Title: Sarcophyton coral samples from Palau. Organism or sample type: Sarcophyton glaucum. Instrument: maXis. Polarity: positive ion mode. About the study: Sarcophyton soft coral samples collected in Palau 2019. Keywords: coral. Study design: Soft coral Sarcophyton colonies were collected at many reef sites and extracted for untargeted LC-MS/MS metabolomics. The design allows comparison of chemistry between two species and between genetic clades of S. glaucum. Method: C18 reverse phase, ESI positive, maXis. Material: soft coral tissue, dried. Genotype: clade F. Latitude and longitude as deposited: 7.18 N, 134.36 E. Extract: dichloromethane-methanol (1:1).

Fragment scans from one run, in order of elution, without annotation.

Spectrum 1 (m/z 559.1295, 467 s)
224.0449 1
227.0199 2
286.9960 1
299.0493 2
301.0511 2
357.0614 2
358.0615 2
556.3507 3
557.3627 2
559.1296 100

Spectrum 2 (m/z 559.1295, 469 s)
105.0369 5
184.0524 4
227.0398 4
300.0532 4
327.2215 4
418.2788 4
555.3546 5
556.3538 66
557.3554 17
559.1291 100

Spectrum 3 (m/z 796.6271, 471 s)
86.0625 1
104.0746 2
124.9715 2
132.0738 2
184.0508 100
185.0546 9
796.6292 12

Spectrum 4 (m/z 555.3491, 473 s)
296.3116 5
299.0512 6
355.0539 4
357.0543 4
381.2855 11
382.2848 4
427.3215 4
552.5274 4
552.6049 4
555.3483 100

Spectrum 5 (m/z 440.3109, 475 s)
105.0406 4
137.0333 2
159.0553 2
163.0507 3
259.1910 2
339.3323 2
369.3151 3
437.3160 20
438.3229 11
440.3109 100

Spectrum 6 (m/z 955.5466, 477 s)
104.0747 1
347.0821 1
541.3704 4
542.3776 1
679.3295 10
680.3373 4
681.3306 2
793.4954 2
794.4892 1
955.5459 100

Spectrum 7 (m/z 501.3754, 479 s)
68.9953 45
69.0316 15
71.0475 55
85.0658 89
96.9948 100
103.0062 16
145.0209 20
157.0247 30
485.3227 15
499.4036 19

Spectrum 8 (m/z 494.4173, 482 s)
154.0947 5
168.1148 3
224.1822 66
225.1854 8
278.1974 9
348.2791 9
366.2910 100
367.2964 23
368.2950 3
494.4149 6

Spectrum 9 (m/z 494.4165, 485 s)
184.0512 4
213.1045 4
224.1821 19
250.2031 3
278.1964 8
348.2858 4
366.2907 100
367.2936 25
397.2319 3
494.4126 4

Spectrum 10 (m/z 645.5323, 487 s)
264.2534 40
280.2479 31
500.4779 37
502.4963 47
518.4896 34
520.5049 45
521.5095 24
522.5214 100
523.5253 28
643.4291 40

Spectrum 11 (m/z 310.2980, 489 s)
72.0063 59
100.0435 9
114.0606 19
128.0782 16
142.0944 13
156.1106 8
184.1474 4
256.2487 19
268.2841 8
310.2973 100

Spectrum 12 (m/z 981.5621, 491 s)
184.0507 1
341.1953 1
679.3325 6
680.3398 3
681.3375 1
705.3477 3
706.3527 1
819.5016 1
978.6490 1
981.5609 100

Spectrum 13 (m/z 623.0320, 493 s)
331.9438 10
393.9620 18
413.9702 11
415.9648 11
455.9827 17
475.9895 19
477.9844 30
540.0043 79
558.0153 27
623.0323 100

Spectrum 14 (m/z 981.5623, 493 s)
517.2719 1
679.3300 7
680.3407 2
681.3312 1
705.3447 4
706.3494 1
819.5144 1
820.4868 1
979.6668 1
981.5619 100

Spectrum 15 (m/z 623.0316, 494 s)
331.9410 9
393.9631 17
413.9693 12
415.9653 11
455.9812 16
475.9883 17
477.9846 29
540.0035 83
558.0162 26
623.0321 100

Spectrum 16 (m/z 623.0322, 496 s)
393.9625 18
413.9712 11
415.9659 12
455.9831 17
475.9888 19
477.9850 31
540.0035 84
541.0059 10
558.0148 26
623.0315 100

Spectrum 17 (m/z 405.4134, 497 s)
98.9499 1
131.0589 1
184.0482 1
241.1784 1
293.2835 12
294.2864 4
335.3272 1
349.3462 16
350.3505 5
405.4127 100

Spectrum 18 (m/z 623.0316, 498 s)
331.9418 10
393.9636 17
413.9686 12
415.9650 10
455.9818 17
475.9888 16
477.9849 33
540.0038 79
558.0140 25
623.0319 100

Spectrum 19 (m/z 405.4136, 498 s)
97.0656 1
123.0861 1
213.1435 1
293.2828 19
294.2852 2
349.3473 18
350.3497 4
360.3106 1
389.3160 1
405.4122 100

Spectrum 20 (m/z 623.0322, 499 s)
331.9425 12
393.9622 22
413.9692 14
415.9661 12
455.9835 19
475.9890 23
477.9847 36
540.0039 88
558.0145 31
623.0320 100

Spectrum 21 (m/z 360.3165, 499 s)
90.9421 1
95.0512 3
103.0212 4
105.0378 100
106.0403 6
109.0685 1
122.0663 17
123.0720 2
256.2459 7
360.3152 31

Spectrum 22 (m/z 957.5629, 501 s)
128.1167 1
184.0521 1
578.3710 1
679.3314 5
680.3369 2
681.3463 6
682.3500 3
683.3568 1
795.5076 1
957.5629 100

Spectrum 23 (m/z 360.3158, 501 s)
95.0513 13
105.0381 100
106.0402 9
122.0671 19
133.0715 7
135.0888 15
175.0873 6
184.8643 11
196.1037 6
360.3173 41

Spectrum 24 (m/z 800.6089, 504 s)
104.0748 16
124.9730 2
132.0732 5
178.0840 2
184.0507 100
185.0527 15
376.2366 2
797.6249 8
798.6361 4
800.6069 96

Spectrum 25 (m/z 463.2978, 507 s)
147.0940 3
174.9673 3
184.0475 5
184.9897 3
188.9805 4
225.0258 6
299.0465 4
351.1708 7
461.3320 3
463.2965 100

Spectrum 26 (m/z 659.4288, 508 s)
323.1846 16
325.2020 18
339.1817 27
341.1979 29
343.2120 15
355.1786 28
357.1916 31
359.2074 18
657.4146 100
659.4269 81

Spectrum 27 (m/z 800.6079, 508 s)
104.0753 17
132.0737 6
178.0836 2
184.0509 100
185.0542 9
186.0558 2
797.5028 2
797.6313 7
798.6421 5
800.6074 100

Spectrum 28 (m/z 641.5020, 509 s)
109.0696 11
260.2219 37
334.2990 20
498.4639 76
499.4669 30
500.4768 16
516.4741 100
517.4776 36
518.4854 17
639.4003 11

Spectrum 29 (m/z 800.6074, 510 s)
86.0612 2
104.0752 17
132.0743 7
184.0506 83
185.0544 7
186.0564 2
367.3062 2
797.6331 5
798.6349 4
800.6076 100

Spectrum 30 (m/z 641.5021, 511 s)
109.0688 11
260.2215 45
334.2988 23
498.4639 75
499.4659 35
500.4763 16
516.4733 100
517.4770 41
518.4824 16
639.4042 12
